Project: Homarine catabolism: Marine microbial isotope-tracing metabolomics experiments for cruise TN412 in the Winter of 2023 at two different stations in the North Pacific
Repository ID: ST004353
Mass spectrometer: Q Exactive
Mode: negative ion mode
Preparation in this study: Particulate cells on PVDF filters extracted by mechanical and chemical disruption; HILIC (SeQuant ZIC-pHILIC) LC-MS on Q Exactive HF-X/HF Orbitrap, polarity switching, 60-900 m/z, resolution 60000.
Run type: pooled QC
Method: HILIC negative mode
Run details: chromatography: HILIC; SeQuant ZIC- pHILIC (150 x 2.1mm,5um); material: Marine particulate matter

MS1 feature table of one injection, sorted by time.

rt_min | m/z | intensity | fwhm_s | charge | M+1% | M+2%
23.73 | 404.861 | 3.1e4 | 8 | - | - | -
23.73 | 135.038 | 3.0e4 | 8 | - | - | -
23.73 | 99.008 | 2.5e4 | 5 | - | - | -
23.74 | 394.851 | 7.8e4 | 14 | - | - | -
23.74 | 239.923 | 7.2e4 | 16 | - | - | -
23.74 | 353.876 | 6.1e4 | 15 | - | - | -
23.74 | 325.892 | 5.8e4 | 10 | - | - | -
23.74 | 399.871 | 3.6e4 | 11 | - | - | -
23.74 | 386.862 | 3.5e4 | 15 | - | - | -
23.74 | 95.979 | 3.1e4 | 14 | - | - | -
23.76 | 96.959 | 1.1e5 | 5 | - | - | -
23.76 | 100.003 | 1.0e5 | 11 | - | - | -
23.76 | 398.870 | 7.6e4 | 11 | - | - | -
23.76 | 439.845 | 4.4e4 | 10 | - | - | -
23.76 | 365.885 | 4.3e4 | 10 | - | - | -
23.76 | 216.089 | 4.0e4 | 22 | - | - | -
23.76 | 419.867 | 3.7e4 | 7 | - | - | -
23.76 | 119.060 | 2.7e4 | 11 | - | - | -
23.77 | 300.894 | 9.8e4 | 15 | - | - | -
23.77 | 345.888 | 9.1e4 | 12 | - | - | -
23.77 | 346.888 | 4.4e4 | 6 | - | - | -
23.77 | 211.278 | 3.5e4 | 23 | - | - | -
23.77 | 220.084 | 3.3e4 | 16 | - | - | -
23.77 | 178.073 | 2.5e4 | 9 | - | - | -
23.79 | 500.816 | 4.0e4 | 7 | - | - | -
23.80 | 111.055 | 1.5e5 | 15 | - | - | -
23.80 | 378.874 | 6.7e4 | 17 | - | - | -
23.80 | 333.880 | 5.9e4 | 16 | - | - | -
23.80 | 524.831 | 4.3e4 | 14 | - | - | -
23.80 | 165.030 | 3.4e4 | 7 | - | - | -
23.82 | 90.009 | 1.5e5 | 12 | - | - | -
23.82 | 590.804 | 1.1e5 | 7 | - | - | -
23.82 | 504.835 | 6.5e4 | 9 | - | - | -
23.82 | 406.858 | 5.7e4 | 14 | - | - | -
23.82 | 493.837 | 4.3e4 | 8 | - | - | -
23.82 | 200.057 | 3.8e4 | 5 | - | - | -
23.82 | 113.023 | 2.6e4 | 16 | - | - | -
23.84 | 121.051 | 2.0e5 | 21 | - | - | -
23.84 | 557.817 | 7.7e4 | 8 | - | - | -
23.84 | 484.838 | 7.3e4 | 11 | - | - | -
23.84 | 459.841 | 6.1e4 | 11 | - | - | -
23.84 | 537.820 | 5.5e4 | 8 | - | - | -
23.84 | 135.067 | 4.8e4 | 9 | - | - | -
23.84 | 128.046 | 4.0e4 | 12 | - | - | -
23.84 | 346.389 | 3.5e4 | 7 | - | - | -
23.84 | 458.859 | 3.3e4 | 5 | - | - | -
23.84 | 244.084 | 2.6e4 | 8 | - | - | -
23.84 | 215.069 | 2.5e4 | 13 | - | - | -
23.85 | 145.051 | 2.4e5 | 25 | - | - | -
23.85 | 344.877 | 7.5e4 | 13 | - | - | -
23.85 | 451.852 | 7.3e4 | 12 | - | - | -
23.85 | 431.856 | 5.8e4 | 15 | - | - | -
23.85 | 189.041 | 4.6e4 | 22 | - | - | -
23.85 | 470.837 | 3.9e4 | 7 | - | - | -
23.85 | 153.066 | 3.8e4 | 7 | - | - | -
23.85 | 161.083 | 3.1e4 | 8 | - | - | -
23.85 | 174.078 | 2.8e4 | 8 | - | - | -
23.87 | 93.008 | 2.5e5 | 17 | - | - | -
23.87 | 155.045 | 1.1e5 | 22 | - | - | -
23.87 | 610.799 | 5.6e4 | 6 | - | - | -
23.88 | 442.853 | 9.7e4 | 10 | - | - | -
23.88 | 61.004 | 6.3e4 | 20 | - | - | -
23.88 | 99.044 | 2.9e4 | 55 | - | - | -
23.90 | 157.123 | 1.8e5 | 75 | - | - | -
23.90 | 100.003 | 1.5e5 | 10 | - | - | -
23.90 | 621.796 | 6.4e4 | 9 | - | - | -
23.90 | 230.068 | 3.3e4 | 10 | - | - | -
23.91 | 73.028 | 1.6e5 | 264 | - | - | -
23.91 | 568.813 | 1.3e5 | 8 | - | - | -
23.91 | 168.041 | 9.7e4 | 15 | - | - | -
23.91 | 146.072 | 7.5e4 | 15 | - | - | -
23.91 | 397.860 | 7.1e4 | 13 | - | - | -
23.91 | 102.055 | 7.0e4 | 18 | - | - | -
23.91 | 167.057 | 6.5e4 | 12 | - | - | -
23.91 | 123.038 | 6.4e4 | 18 | - | - | -
23.93 | 135.030 | 1.4e5 | 17 | - | - | -
23.93 | 117.020 | 9.2e4 | 5 | - | - | -
23.93 | 180.077 | 7.2e4 | 15 | - | - | -
23.93 | 450.842 | 6.6e4 | 12 | - | - | -
23.93 | 696.772 | 6.6e4 | 6 | - | - | -
23.94 | 146.035 | 2.0e5 | 20 | - | - | -
23.94 | 159.067 | 1.6e5 | 17 | - | - | -
23.94 | 147.067 | 1.2e5 | 30 | - | - | -
23.94 | 153.030 | 1.1e5 | 14 | - | - | -
23.94 | 108.056 | 8.9e4 | 18 | - | - | -
23.94 | 180.041 | 7.7e4 | 10 | - | - | -
23.94 | 147.030 | 7.2e4 | 7 | - | - | -
23.94 | 143.045 | 6.9e4 | 13 | - | - | -
23.94 | 232.084 | 6.4e4 | 11 | - | - | -
23.94 | 139.014 | 5.7e4 | 15 | - | - | -
23.94 | 136.014 | 5.1e4 | 18 | - | - | -
23.94 | 181.073 | 4.6e4 | 10 | - | - | -
23.96 | 156.942 | 2.0e5 | 14 | - | - | -
23.96 | 133.051 | 1.7e5 | 35 | - | - | -
23.96 | 154.061 | 1.5e5 | 16 | - | - | -
23.96 | 110.043 | 1.5e5 | 18 | - | - | -
23.96 | 193.073 | 1.3e5 | 18 | - | - | -
23.96 | 177.078 | 1.3e5 | 18 | - | - | -
23.96 | 137.046 | 1.3e5 | 9 | - | - | -
23.96 | 127.014 | 1.2e5 | 7 | - | - | -
23.96 | 87.019 | 1.1e5 | 11 | - | - | -
23.96 | 165.041 | 9.7e4 | 15 | - | - | -
23.96 | 144.056 | 8.0e4 | 17 | - | - | -
23.96 | 159.030 | 7.9e4 | 11 | - | - | -
23.96 | 194.057 | 7.9e4 | 10 | - | - | -
23.96 | 112.014 | 7.8e4 | 4 | - | - | -
23.96 | 160.062 | 7.4e4 | 6 | - | - | -
23.96 | 190.073 | 7.4e4 | 10 | - | - | -
23.96 | 123.030 | 7.4e4 | 14 | - | - | -
23.96 | 132.019 | 7.1e4 | 15 | - | - | -
23.96 | 158.035 | 6.9e4 | 14 | - | - | -
23.96 | 93.020 | 6.6e4 | 6 | - | - | -
23.96 | 124.014 | 6.0e4 | 18 | - | - | -
23.96 | 186.078 | 6.0e4 | 27 | - | - | -
23.96 | 732.093 | 5.8e4 | 7 | - | - | -
23.96 | 116.034 | 5.6e4 | 25 | - | - | -
23.97 | 126.019 | 1.0e5 | 16 | - | - | -
23.97 | 134.071 | 7.9e4 | 5 | - | - | -
23.97 | 182.955 | 7.3e4 | 6 | - | - | -
23.97 | 109.003 | 7.2e4 | 7 | - | - | -
23.97 | 94.040 | 5.0e4 | 16 | - | - | -
23.97 | 169.061 | 4.4e4 | 5 | - | - | -
23.99 | 71.013 | 1.1e5 | 10 | - | - | -
23.99 | 112.984 | 7.8e4 | 8 | - | - | -
24.00 | 61.017 | 1.4e5 | 9 | - | - | -
24.00 | 181.958 | 1.1e5 | 4 | - | - | -
24.00 | 129.055 | 6.2e4 | 30 | - | - | -
24.02 | 92.049 | 1.8e5 | 69 | - | - | -
24.02 | 182.057 | 1.3e5 | 14 | - | - | -
24.02 | 222.915 | 1.3e5 | 15 | - | - | -
24.02 | 96.019 | 9.2e4 | 14 | - | - | -
24.02 | 79.029 | 9.0e4 | 19 | - | - | -
24.02 | 92.032 | 8.3e4 | 18 | - | - | -
24.02 | 266.929 | 8.2e4 | 11 | - | - | -
24.02 | 80.916 | 7.2e4 | 11 | - | - | -
24.03 | 61.115 | 2.3e5 | 6 | - | - | -
24.03 | 312.903 | 2.0e5 | 14 | - | - | -
24.03 | 100.039 | 1.7e5 | 14 | - | - | -
24.03 | 129.030 | 1.4e5 | 18 | - | - | -
24.03 | 135.055 | 1.1e5 | 17 | - | - | -
24.05 | 214.080 | 1.6e5 | 46 | - | - | -
24.05 | 176.046 | 1.3e5 | 6 | - | - | -
24.05 | 141.001 | 1.2e5 | 11 | - | - | -
24.05 | 96.056 | 1.1e5 | 4 | - | - | -
24.06 | 303.903 | 2.2e5 | 9 | - | - | -
24.06 | 214.081 | 1.6e5 | 6 | - | - | -
24.06 | 200.957 | 1.0e5 | 11 | - | - | -
24.08 | 250.921 | 2.1e5 | 6 | - | - | -
24.08 | 61.027 | 1.4e5 | 8 | - | - | -
24.09 | 162.067 | 2.3e5 | 11 | - | - | -
24.09 | 141.030 | 1.9e5 | 19 | - | - | -
24.09 | 283.907 | 1.9e5 | 9 | - | - | -
24.11 | 187.062 | 2.1e5 | 12 | - | - | -
24.11 | 179.057 | 1.8e5 | 19 | - | - | -
24.11 | 277.925 | 1.7e5 | 6 | - | - | -
24.11 | 123.832 | 1.3e5 | 6 | - | - | -
24.12 | 157.051 | 2.1e5 | 14 | - | - | -
24.12 | 226.892 | 1.7e5 | 8 | - | - | -
24.12 | 418.867 | 1.5e5 | 11 | - | - | -
24.12 | 151.051 | 1.4e5 | 22 | - | - | -
24.14 | 76.003 | 2.5e5 | 10 | - | - | -
24.14 | 261.918 | 2.3e5 | 9 | - | - | -
24.14 | 168.972 | 1.9e5 | 13 | - | - | -
24.14 | 168.961 | 1.8e5 | 11 | - | - | -
24.14 | 101.023 | 1.7e5 | 8 | - | - | -
24.15 | 161.046 | 2.5e5 | 9 | - | - | -
24.15 | 84.019 | 2.3e5 | 27 | - | - | -
24.15 | 159.067 | 2.1e5 | 8 | - | - | -
24.18 | 146.979 | 2.1e5 | 7 | - | - | -
24.20 | 120.019 | 2.2e5 | 31 | - | - | -
24.20 | 473.860 | 2.1e5 | 9 | - | - | -
24.20 | 85.040 | 1.8e5 | 13 | - | - | -
24.23 | 107.043 | 2.1e5 | 31 | - | - | -
24.23 | 185.971 | 1.9e5 | 16 | - | - | -
24.23 | 123.875 | 1.7e5 | 22 | - | - | -
24.23 | 110.043 | 1.4e5 | 8 | - | - | -
24.26 | 131.035 | 2.5e5 | 36 | - | - | -
24.32 | 126.030 | 2.2e5 | 7 | - | - | -
24.36 | 614.302 | 2.2e5 | 4 | - | - | -
24.36 | 133.040 | 2.1e5 | 5 | - | - | -
24.39 | 129.030 | 2.3e5 | 11 | - | - | -
24.44 | 860.381 | 2.2e5 | 12 | - | - | -
24.45 | 314.918 | 2.0e5 | 18 | - | - | -
24.48 | 664.309 | 2.2e5 | 7 | - | - | -
24.56 | 739.428 | 1.9e5 | 9 | - | - | -
24.62 | 91.021 | 2.4e5 | 20 | - | - | -
24.62 | 250.921 | 2.0e5 | 11 | - | - | -
24.62 | 215.074 | 1.8e5 | 25 | - | - | -
24.63 | 291.895 | 2.2e5 | 5 | - | - | -
24.65 | 157.123 | 2.5e5 | 30 | - | - | -
24.65 | 61.017 | 1.5e5 | 6 | - | - | -
24.65 | 214.081 | 1.2e5 | 22 | - | - | -
24.66 | 328.879 | 1.4e5 | 9 | - | - | -
24.66 | 418.866 | 1.3e5 | 9 | - | - | -
24.66 | 89.023 | 1.2e5 | 20 | - | - | -
24.66 | 102.055 | 1.2e5 | 6 | - | - | -
24.68 | 93.033 | 2.2e5 | 24 | - | - | -
24.68 | 101.023 | 1.6e5 | 23 | - | - | -
24.68 | 266.929 | 1.3e5 | 11 | - | - | -
24.71 | 286.923 | 1.2e5 | 7 | - | - | -
